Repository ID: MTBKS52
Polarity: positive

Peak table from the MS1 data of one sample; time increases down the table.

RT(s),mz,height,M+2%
1065,678.697,4.4e1,-
1065,666.674,4.1e1,-
1065,599.523,2.8e1,-
1065,556.586,2.4e1,-
1065,667.702,1.8e1,-
1065,391.294,1.8e1,-
1065,696.522,1.1e1,-
1066,588.551,4.7e1,-
1066,526.536,4.3e1,-
1066,510.501,3.7e1,-
1066,677.681,3.4e1,-
1066,539.528,3.3e1,-
1066,519.471,2.1e1,-
1066,682.621,2.0e1,-
1066,621.623,3.7e1,-
1066,217.113,2.7e1,-
1066,598.635,2.7e1,-
1066,709.502,1.5e1,-
1067,619.607,4.5e1,-
1067,631.593,4.2e1,-
1067,638.670,4.5e1,-
1067,549.522,3.6e1,-
1067,653.677,2.6e1,-
1069,761.594,3.3e1,-
1069,107.966,4.4e1,-
1070,108.964,3.1e1,-
1070,124.966,2.8e1,-
1070,158.007,4.5e1,-
1070,224.993,3.5e1,-
1070,130.009,1.7e1,-
1071,139.473,1.3e1,-
1071,163.996,2.3e1,-
1071,130.013,2.3e1,-
1071,403.818,1.8e1,-
1072,520.718,2.3e1,-
1072,259.891,4.6e1,-
1072,126.965,3.2e1,-
1072,546.657,1.7e1,-
1072,459.743,1.6e1,-
1072,393.790,1.5e1,-
1072,355.841,1.3e1,-
1073,425.773,4.8e1,-
1073,353.843,4.4e1,-
1073,396.746,2.7e1,-
1073,381.770,1.1e1,-
1073,143.924,1.6e1,-
1073,481.706,1.4e1,-
1074,133.931,3.3e1,-
1074,245.869,3.1e1,-
1074,329.816,1.1e1,-
1074,231.865,1.1e1,-
1074,174.963,3.2e1,-
1075,126.969,3.1e1,-
1075,158.011,2.5e1,-
1075,294.871,2.5e1,-
1075,420.794,3.3e1,-
1075,304.902,2.5e1,-
1075,137.971,2.2e1,-
1075,125.970,2.1e1,-
1075,325.832,1.3e1,-
1076,109.024,1.8e1,-
1076,229.866,1.0e1,-
1076,151.957,1.6e1,-
1076,136.466,1.2e1,-
1077,247.946,1.8e1,-
1077,204.976,1.1e1,-
1077,112.523,1.0e1,-
1077,304.897,4.3e1,-
1077,153.988,2.6e1,-
1077,153.005,1.6e1,-
1077,359.825,1.1e1,-
1077,108.965,1.0e1,-
1078,494.814,3.0e1,-
1078,454.801,2.1e1,-
1078,102.013,1.3e1,-
1078,570.718,1.0e1,-
1078,131.972,2.6e1,-
1078,176.979,2.3e1,-
1079,421.813,2.0e1,-
1079,409.792,1.5e1,-
1079,244.877,1.4e1,-
1079,105.965,1.1e1,-
1079,110.522,3.4e1,-
1079,318.795,1.7e1,-
1080,285.894,1.9e1,-
1080,129.962,1.7e1,-
1080,127.460,1.7e1,-
1080,277.878,1.7e1,-
1080,130.016,1.4e1,-
1080,334.802,1.1e1,-
1081,259.892,4.8e1,-
1081,183.995,2.3e1,-
1081,139.000,1.6e1,-
1081,148.476,1.5e1,-
1081,293.871,1.3e1,-
1081,103.958,9.1e0,-
1081,509.725,2.2e1,-
1081,131.976,2.2e1,-
1081,158.009,1.7e1,-
1081,151.954,1.0e1,-
1082,242.895,2.4e1,-
1082,109.022,1.9e1,-
1082,148.971,1.9e1,-
1082,160.972,1.7e1,-
1082,512.832,2.2e1,-
1082,153.956,1.1e1,-
1083,136.463,1.5e1,-
1083,131.933,1.5e1,-
1083,318.802,2.6e1,-
1083,140.966,2.3e1,-
1083,254.870,1.1e1,-
1084,129.956,1.2e1,-
1084,304.894,3.7e1,-
1084,185.924,1.3e1,-
1085,271.900,1.5e1,-
1085,265.873,1.1e1,-
1086,260.876,2.1e1,-
1086,481.734,1.6e1,-
1086,301.896,1.2e1,-
1086,218.880,1.1e1,-
1086,244.876,3.4e1,-
1086,256.897,2.9e1,-
1086,285.899,2.1e1,-
1086,305.899,1.8e1,-
1086,245.869,1.0e1,-
1087,435.723,1.2e1,-
1087,137.967,1.1e1,-
1087,153.001,1.1e1,-
1087,238.370,1.0e1,-
1088,110.525,1.5e1,-
1088,156.972,2.3e1,-
1088,273.909,1.1e1,-
1089,318.797,2.8e1,-
1089,597.644,1.9e1,-
1089,479.735,1.0e1,-
1089,361.792,1.0e1,-
1089,112.960,4.0e1,-
1089,184.994,2.4e1,-
1089,361.808,2.2e1,-
1089,247.869,1.8e1,-
1090,143.963,3.8e1,-
1090,263.874,3.7e1,-
1090,409.793,1.2e1,-
1090,248.871,1.0e1,-
1091,149.960,1.5e1,-
1091,262.867,1.8e1,-
1091,126.968,1.7e1,-
1092,241.893,2.8e1,-
1092,100.510,1.7e1,-
1093,276.906,2.1e1,-
1093,247.866,2.0e1,-
1093,285.903,1.4e1,-
1093,158.008,1.3e1,-
1093,263.871,4.9e1,-
1093,115.972,3.7e1,-
1094,303.888,3.0e1,-
1094,304.893,2.4e1,-
1095,247.877,1.5e1,-
1095,112.020,1.9e1,-
1095,512.831,1.3e1,-
1095,125.972,1.2e1,-
1096,408.798,4.4e1,-
1096,115.970,3.4e1,-
1096,149.959,1.5e1,-
1097,172.005,1.0e1,-
1098,155.982,9.1e0,-
1099,143.965,4.2e1,-
1099,111.972,3.9e1,-
1099,115.974,2.4e1,-
1100,114.972,3.9e1,-
1100,153.952,9.1e0,-
1100,117.940,3.5e1,-
1102,408.792,3.0e1,-
1102,259.898,2.3e1,-
1102,131.934,9.1e0,-
1103,236.945,1.2e1,-
1104,453.792,1.5e1,-
1104,131.972,1.4e1,-
1105,276.897,1.8e1,-
1105,193.930,1.4e1,-
1106,186.960,4.8e1,-
1106,195.918,9.1e0,-
1107,114.968,3.4e1,-
1107,107.957,1.4e1,-
1107,414.747,9.1e0,-
1107,146.945,2.0e1,-
1108,241.891,1.8e1,-
1108,149.959,1.0e1,-
1109,186.963,3.9e1,-
1109,235.874,1.0e1,-
1110,139.029,1.2e1,-
1110,276.899,1.2e1,-
1112,186.960,3.8e1,-
1112,111.028,1.2e1,-
1112,145.935,4.4e1,-
1113,107.953,1.5e1,-
1114,158.006,1.1e1,-
1114,156.974,9.1e0,-
1115,235.877,1.2e1,-
1116,262.862,1.3e1,-
